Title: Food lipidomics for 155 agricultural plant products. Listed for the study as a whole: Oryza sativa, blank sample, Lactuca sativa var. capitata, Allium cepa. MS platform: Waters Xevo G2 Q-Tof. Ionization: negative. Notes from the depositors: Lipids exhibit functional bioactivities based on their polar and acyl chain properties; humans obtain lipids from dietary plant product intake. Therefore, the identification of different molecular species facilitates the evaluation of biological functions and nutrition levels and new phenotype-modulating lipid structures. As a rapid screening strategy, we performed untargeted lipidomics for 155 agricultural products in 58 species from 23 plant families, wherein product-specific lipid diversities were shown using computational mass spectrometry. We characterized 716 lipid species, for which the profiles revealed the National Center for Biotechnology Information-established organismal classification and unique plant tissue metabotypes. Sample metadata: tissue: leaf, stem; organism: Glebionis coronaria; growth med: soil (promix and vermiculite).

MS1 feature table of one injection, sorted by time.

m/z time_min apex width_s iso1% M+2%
793.443 10.07 2.4e2 4 - -
672.470 10.08 5.5e2 9 48 -
142.882 10.08 3.2e2 1 - -
669.449 10.08 4.0e2 2 - -
144.875 10.08 3.2e2 1 - -
197.810 10.08 2.1e2 4 - -
139.006 10.08 1.8e2 4 - -
199.803 10.09 2.7e2 1 - -
219.843 10.09 2.5e2 4 - -
322.712 10.09 3.4e2 3 - -
951.515 10.09 2.3e2 6 69 -
106.043 10.10 1.8e2 3 - -
322.719 10.10 5.1e2 3 - -
694.463 10.10 3.3e2 2 - -
187.940 10.10 2.3e2 2 - -
148.055 10.10 1.8e2 1 - -
130.040 10.11 2.4e2 1 - -
151.048 10.12 2.1e2 1 - -
937.532 10.12 3.3e2 1 - -
100.932 10.12 6.0e2 3 - -
669.456 10.13 3.6e2 2 - -
142.884 10.14 1.9e2 2 - -
106.042 10.14 2.2e2 1 - -
952.502 10.14 1.6e2 2 - -
107.024 10.14 1.4e2 3 - -
324.716 10.15 1.7e2 4 - -
100.936 10.15 3.5e2 2 - -
127.048 10.15 1.6e2 2 - -
146.961 10.15 1.7e2 3 - -
669.435 10.16 4.2e2 1 - -
691.442 10.16 3.3e2 2 42 -
320.718 10.16 2.4e2 2 - -
734.468 10.16 1.7e2 2 - -
696.473 10.16 4.5e2 3 - -
670.457 10.17 3.0e2 2 - -
1030.870 10.17 1.6e2 3 - -
144.882 10.18 3.0e2 5 - -
142.880 10.19 2.8e2 4 - -
756.446 10.19 3.5e2 2 - -
937.532 10.19 3.3e2 2 - -
694.468 10.19 2.5e2 4 - -
286.757 10.19 1.4e2 2 - -
697.484 10.20 6.6e2 1 - -
195.810 10.20 3.2e2 4 - -
951.519 10.20 3.8e2 2 - -
112.999 10.20 2.2e2 3 - -
696.468 10.21 5.7e2 2 - -
187.944 10.21 1.8e2 1 - -
148.049 10.22 3.3e2 3 - -
320.715 10.22 3.1e2 2 - -
137.033 10.22 2.4e2 3 - -
142.884 10.22 2.7e2 1 - -
106.038 10.22 2.3e2 3 - -
322.715 10.22 2.0e2 2 - -
158.975 10.23 4.8e2 8 - -
280.918 10.23 1.5e2 2 - -
130.039 10.23 1.7e2 2 - -
255.824 10.23 1.6e2 1 - -
672.478 10.24 5.8e2 2 - -
669.460 10.24 4.8e2 4 - -
110.037 10.24 1.4e2 2 - -
324.716 10.24 1.5e2 3 - -
697.475 10.25 5.4e2 3 - -
134.033 10.25 2.8e2 2 - -
735.473 10.25 1.8e2 2 - -
100.929 10.25 5.6e2 1 - -
669.447 10.25 4.8e2 5 - -
938.542 10.25 2.5e2 2 - -
485.288 10.25 2.3e2 2 - -
139.006 10.25 2.0e2 2 - -
112.998 10.26 1.4e2 3 - -
124.050 10.26 2.3e2 3 - -
127.049 10.26 2.2e2 3 - -
953.510 10.27 2.9e2 2 - -
318.720 10.27 1.7e2 3 - -
322.717 10.27 2.5e2 3 - -
136.050 10.29 2.4e2 2 - -
124.053 10.29 2.0e2 2 - -
100.936 10.29 3.7e2 3 - -
199.807 10.29 1.6e2 2 - -
182.835 10.30 1.6e2 2 - -
187.941 10.30 1.6e2 3 - -
951.526 10.31 1.9e2 2 - -
673.483 10.31 1.8e2 2 - -
324.716 10.31 1.8e2 2 - -
197.807 10.31 4.4e2 6 - -
146.967 10.32 2.1e2 1 - -
195.812 10.32 2.5e2 3 - -
937.521 10.33 4.3e2 3 - -
144.878 10.33 1.8e2 3 - -
952.521 10.34 1.7e2 4 70 -
157.931 10.34 2.6e2 3 - -
320.716 10.34 1.9e2 4 - -
698.478 10.34 1.5e2 2 - -
377.264 10.34 1.5e2 2 - -
142.879 10.35 2.6e2 3 - -
142.886 10.35 2.1e2 3 - -
1079.906 10.36 2.2e2 2 - -
697.486 10.36 3.1e2 3 - -
322.712 10.36 2.4e2 7 - -
